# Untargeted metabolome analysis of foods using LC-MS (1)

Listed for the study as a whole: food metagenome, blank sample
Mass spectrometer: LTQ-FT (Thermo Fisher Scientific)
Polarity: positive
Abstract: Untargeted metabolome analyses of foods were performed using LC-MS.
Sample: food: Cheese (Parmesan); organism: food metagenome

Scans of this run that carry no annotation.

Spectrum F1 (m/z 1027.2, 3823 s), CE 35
810.6:775 920.0:251 923.8:369 928.3:288 945.8:294 949.1:364 960.3:625 962.8:705 971.4:526 982.1:250 987.6:357 989.7:289 992.4:259 994.5:331 1001.1:449 1002.0:684 1003.4:442 1006.3:705 1008.8:999 1011.5:458

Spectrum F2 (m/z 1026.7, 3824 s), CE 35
810.6:565 923.8:218 956.1:193 959.6:245 960.7:494 961.9:220 962.9:226 989.4:214 992.3:220 1001.3:256 1002.3:257 1003.6:424 1006.1:684 1008.9:999 1011.9:188

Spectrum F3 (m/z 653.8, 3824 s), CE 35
406.2:282 550.5:493 551.5:218 628.5:220 633.9:923 635.4:999 636.6:492 637.3:211 638.7:418 642.1:521 643.8:499 644.8:249 645.5:291

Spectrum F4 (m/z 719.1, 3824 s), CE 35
406.0:107 550.5:77 691.9:94 692.8:71 696.6:54 704.1:114 705.2:182 706.1:73 707.3:999 709.1:729

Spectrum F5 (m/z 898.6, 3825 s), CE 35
788.6:213 810.6:999 811.5:464 818.4:216 835.2:266 851.6:265 860.2:237 862.2:437 869.5:298 874.5:245 878.6:444 881.0:582 883.1:401 884.1:333

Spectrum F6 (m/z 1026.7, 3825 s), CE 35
810.7:946 923.7:377 945.5:524 960.2:468 960.9:884 962.9:669 971.4:412 983.9:394 985.3:557 992.7:873 994.7:799 1001.6:881 1006.4:999 1008.7:737 1009.4:368 1011.8:518

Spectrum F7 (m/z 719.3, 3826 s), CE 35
405.9:76 668.4:52 691.7:81 692.8:65 694.5:86 696.0:120 704.8:71 705.8:127 707.2:999 708.1:124 709.3:503

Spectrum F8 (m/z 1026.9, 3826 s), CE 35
810.5:989 811.5:396 923.7:508 958.2:384 960.4:999 981.8:597 985.2:357 989.9:339 992.8:288 994.3:452 995.1:336 1001.5:783 1002.4:568 1003.7:733 1006.0:453 1006.7:619 1008.8:655 1011.2:351

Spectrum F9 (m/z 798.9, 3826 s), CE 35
405.9:944 701.7:803 713.4:729 768.2:609 768.9:781 774.4:999 781.2:765 782.1:679 783.6:998 788.1:938

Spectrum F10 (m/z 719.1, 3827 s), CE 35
406.1:178 522.4:53 595.3:55 653.7:52 659.7:57 673.2:66 681.0:79 685.8:135 694.6:87 696.4:85 698.1:83 700.3:85 705.6:279 706.5:114 707.5:999 708.4:163 709.3:769

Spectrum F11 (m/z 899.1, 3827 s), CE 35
810.5:999 811.6:780 831.0:445 835.8:335 864.7:645 869.1:312 878.6:346 880.9:411 883.1:923

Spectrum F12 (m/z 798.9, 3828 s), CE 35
667.6:561 701.3:450 766.9:702 768.9:804 770.1:566 771.2:951 779.4:595 781.3:999 783.6:613 784.9:892 785.7:748 786.6:734 788.3:871 789.2:541

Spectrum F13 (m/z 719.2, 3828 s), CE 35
406.0:109 550.5:70 665.3:68 675.9:88 684.1:64 685.9:65 692.8:97 694.4:315 704.4:116 705.4:127 706.2:112 707.4:999 708.7:157 709.3:454 710.2:101

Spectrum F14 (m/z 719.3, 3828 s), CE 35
406.0:175 668.1:77 683.8:72 701.6:106 703.1:92 704.0:80 705.4:298 707.2:999 708.1:216 709.3:749 710.1:153

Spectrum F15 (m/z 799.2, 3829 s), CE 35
406.0:790 713.6:668 768.7:811 770.7:747 778.6:554 779.4:982 781.3:999 784.2:677 785.2:488 788.0:692

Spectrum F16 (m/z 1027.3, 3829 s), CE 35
810.6:725 811.5:280 931.7:275 953.5:301 960.7:740 962.6:772 971.3:485 982.0:336 989.9:317 993.0:262 994.3:544 1001.3:721 1002.3:424 1006.5:999 1009.0:796 1011.6:221

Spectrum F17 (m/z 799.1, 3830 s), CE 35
406.0:627 667.7:369 713.4:435 739.0:501 764.6:407 768.9:380 771.5:478 773.8:377 774.8:452 778.3:512 779.4:999 781.5:784 783.7:428 785.1:821 786.3:396 788.3:576

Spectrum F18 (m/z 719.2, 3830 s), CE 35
406.1:105 592.2:97 686.1:90 692.7:150 695.0:81 696.6:174 698.3:106 704.3:128 705.5:191 706.7:339 707.4:950 708.3:85 709.3:999 710.5:94

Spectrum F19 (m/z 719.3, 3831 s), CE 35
406.0:82 690.5:75 691.7:110 692.6:215 694.7:75 696.4:128 704.5:202 705.6:215 706.3:92 707.4:843 708.6:288 709.3:999

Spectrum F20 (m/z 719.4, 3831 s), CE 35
406.0:96 673.3:48 684.0:54 694.9:44 696.3:72 698.4:40 702.2:94 703.2:43 704.7:94 705.7:150 707.3:999 708.5:128 709.4:559

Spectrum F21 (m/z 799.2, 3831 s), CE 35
405.9:390 550.6:464 713.5:447 760.2:459 769.1:999 770.2:588 773.9:456 780.2:676 781.4:403 783.6:741 788.1:632

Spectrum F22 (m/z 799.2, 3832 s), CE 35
405.9:633 739.1:737 740.2:535 769.1:879 770.2:717 771.2:505 781.6:612 783.4:999 785.0:772 786.3:570 788.2:721

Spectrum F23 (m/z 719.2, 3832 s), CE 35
406.0:139 550.4:52 669.2:54 693.8:72 694.6:53 696.5:88 698.4:62 701.5:45 705.1:139 706.4:111 707.4:999 709.2:791

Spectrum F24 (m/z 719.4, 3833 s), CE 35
405.8:155 648.0:65 686.1:64 692.9:103 694.1:98 698.5:72 704.7:154 705.6:228 706.4:213 707.4:999 708.5:164 709.3:606

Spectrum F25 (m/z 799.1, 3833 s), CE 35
406.0:553 739.3:432 745.4:599 768.8:882 770.8:999 774.1:493 779.1:712 781.1:546 785.2:709 786.9:519 788.4:531

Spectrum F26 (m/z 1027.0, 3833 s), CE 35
810.6:723 811.7:420 923.7:716 945.5:544 949.2:381 960.6:661 962.6:329 971.3:449 986.8:336 992.9:363 1001.1:489 1001.8:615 1006.3:999 1008.5:867 1009.2:425 1011.6:462

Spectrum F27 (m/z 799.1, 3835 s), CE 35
405.9:476 745.4:575 767.0:506 769.2:636 778.4:394 779.2:466 781.3:545 782.0:568 783.4:999 784.9:812 785.6:696 787.7:472

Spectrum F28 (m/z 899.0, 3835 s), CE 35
405.9:319 777.9:333 810.6:949 811.6:523 821.1:334 843.3:260 862.9:309 864.9:999 869.4:278 878.7:279 881.4:760 882.9:780

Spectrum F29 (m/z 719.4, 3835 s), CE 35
406.5:47 691.8:49 694.6:64 696.7:68 698.2:69 704.4:46 705.5:131 706.3:50 707.3:603 708.7:202 709.4:999

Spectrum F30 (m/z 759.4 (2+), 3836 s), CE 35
405.8:192 406.4:154 710.0:282 728.6:166 736.7:148 739.1:238 748.7:264 774.7:143 803.7:141 810.6:519 811.7:197 825.4:252 827.4:764 829.7:908 832.3:240 837.9:181 840.1:483 841.2:223 843.4:338 844.2:489 845.6:442 849.1:168 855.4:226 858.1:194 860.5:999 869.1:351 892.5:176 923.8:168

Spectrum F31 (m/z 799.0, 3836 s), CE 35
405.9:518 701.5:315 713.6:538 734.4:340 745.6:684 779.1:532 781.7:706 783.8:624 785.1:999 788.0:348 788.9:386

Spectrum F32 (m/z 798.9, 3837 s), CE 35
406.0:768 713.7:474 739.4:421 760.1:559 768.3:430 779.3:722 781.7:999 783.6:393 788.2:639

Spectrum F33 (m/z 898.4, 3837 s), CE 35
701.7:340 739.7:239 770.3:285 809.7:301 810.5:999 811.7:377 830.7:282 835.3:365 869.2:269 870.5:262 880.8:405 881.5:385 882.8:404

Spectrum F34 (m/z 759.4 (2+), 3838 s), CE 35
583.4:338 660.4:355 709.9:999 724.3:309 726.7:415 735.9:787 738.7:306 741.0:233 745.2:506 746.7:564 748.0:312 748.7:560 795.0:270 810.6:353 811.6:446 825.5:285 827.5:963 829.9:625 840.3:299 841.6:647 842.7:307 844.3:347 845.5:510 858.1:345 860.5:744 861.1:244 935.6:333 1123.6:316

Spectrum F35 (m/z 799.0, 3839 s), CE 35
406.0:725 701.4:862 739.6:527 760.6:767 763.9:649 774.7:591 778.7:728 779.4:509 781.7:660 783.8:504 785.3:999 786.6:555 787.9:492

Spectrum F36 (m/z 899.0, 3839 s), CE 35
810.6:999 811.6:441 830.7:205 835.4:267 843.4:186 861.7:325 863.0:274 864.6:468 874.8:223 878.7:254 881.1:283 882.9:535

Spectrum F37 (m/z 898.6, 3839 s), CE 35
739.4:366 810.6:999 811.7:419 812.7:282 835.0:552 845.9:312 860.4:325 862.0:370 864.7:691 871.7:469 874.5:360 880.7:447 882.8:930 885.2:314

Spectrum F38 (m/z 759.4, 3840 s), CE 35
325.9:68 405.9:120 492.4:68 522.6:58 582.8:154 583.5:278 638.9:75 651.4:90 660.4:449 674.7:160 688.5:74 701.1:380 709.9:999 713.3:68 717.6:69 725.1:113 726.5:182 728.9:207 731.2:89 732.1:108 733.3:174 736.7:350 737.5:180 739.3:173 741.2:108 742.0:183 743.1:325 748.4:193

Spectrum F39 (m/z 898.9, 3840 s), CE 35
810.6:321 811.8:439 835.6:999 837.5:239 848.1:214 865.0:646 872.8:295 883.1:220

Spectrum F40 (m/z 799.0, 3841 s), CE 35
703.5:496 739.2:645 780.2:427 781.4:438 784.9:675 788.1:999 789.3:715

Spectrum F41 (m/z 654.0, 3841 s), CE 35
406.0:407 515.4:193 550.5:435 634.0:298 635.1:657 635.9:334 636.7:999 638.8:279 640.3:239 642.2:217 644.8:387

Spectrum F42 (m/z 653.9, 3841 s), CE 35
550.4:314 578.7:223 632.2:279 636.7:722 637.6:347 638.5:531 640.1:443 643.8:999

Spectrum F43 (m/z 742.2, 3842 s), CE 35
584.2:144 612.3:133 719.2:156 724.6:232 731.4:153 732.7:999

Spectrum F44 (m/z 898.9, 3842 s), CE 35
768.7:265 810.5:999 811.6:606 835.1:384 858.8:296 862.8:273 864.0:273 864.8:600 874.7:477 880.9:339 881.8:309 883.4:280

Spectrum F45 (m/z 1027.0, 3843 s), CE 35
810.6:387 923.6:201 956.0:156 960.7:305 962.5:178 967.5:148 985.3:147 988.4:145 992.2:143 994.4:181 1001.4:321 1002.1:157 1004.3:167 1006.3:255 1007.1:181 1008.7:999

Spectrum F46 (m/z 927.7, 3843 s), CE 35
760.0:292 777.8:175 782.3:348 788.5:256 807.4:297 810.6:644 811.8:291 818.6:542 826.9:246 840.0:173 846.6:270 847.8:191 854.4:234 864.7:257 871.1:172 876.8:184 880.4:999 881.4:183 882.8:396 892.4:330 899.6:537 903.0:264 904.0:225 905.1:377 908.9:772 911.3:174 912.0:187 913.8:532

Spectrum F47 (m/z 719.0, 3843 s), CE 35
406.0:140 619.4:74 665.1:95 692.8:87 695.9:104 702.7:63 704.0:119 705.2:180 706.0:125 707.5:999 709.2:941

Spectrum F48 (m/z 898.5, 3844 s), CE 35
788.6:231 809.8:348 810.7:999 811.6:319 835.1:330 837.1:300 863.2:297 864.8:407 870.4:248 874.0:384 878.6:236 880.3:277 881.1:513 882.3:509 883.0:546

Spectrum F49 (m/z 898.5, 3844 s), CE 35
731.9:291 810.6:751 811.7:324 835.4:503 843.5:501 846.2:332 860.1:362 864.6:999 865.2:333 878.7:357 881.4:810 883.0:578

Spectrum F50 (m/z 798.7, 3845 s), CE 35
406.1:540 701.3:882 710.3:473 752.8:508 768.9:594 771.3:456 777.8:499 778.9:999 783.5:812 785.0:896 786.7:457 787.7:647

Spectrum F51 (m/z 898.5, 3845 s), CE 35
810.6:999 811.5:367 835.3:277 857.9:284 859.8:270 861.9:312 864.6:667 869.6:292 874.6:323 878.6:442 881.3:537 883.1:311 884.2:621
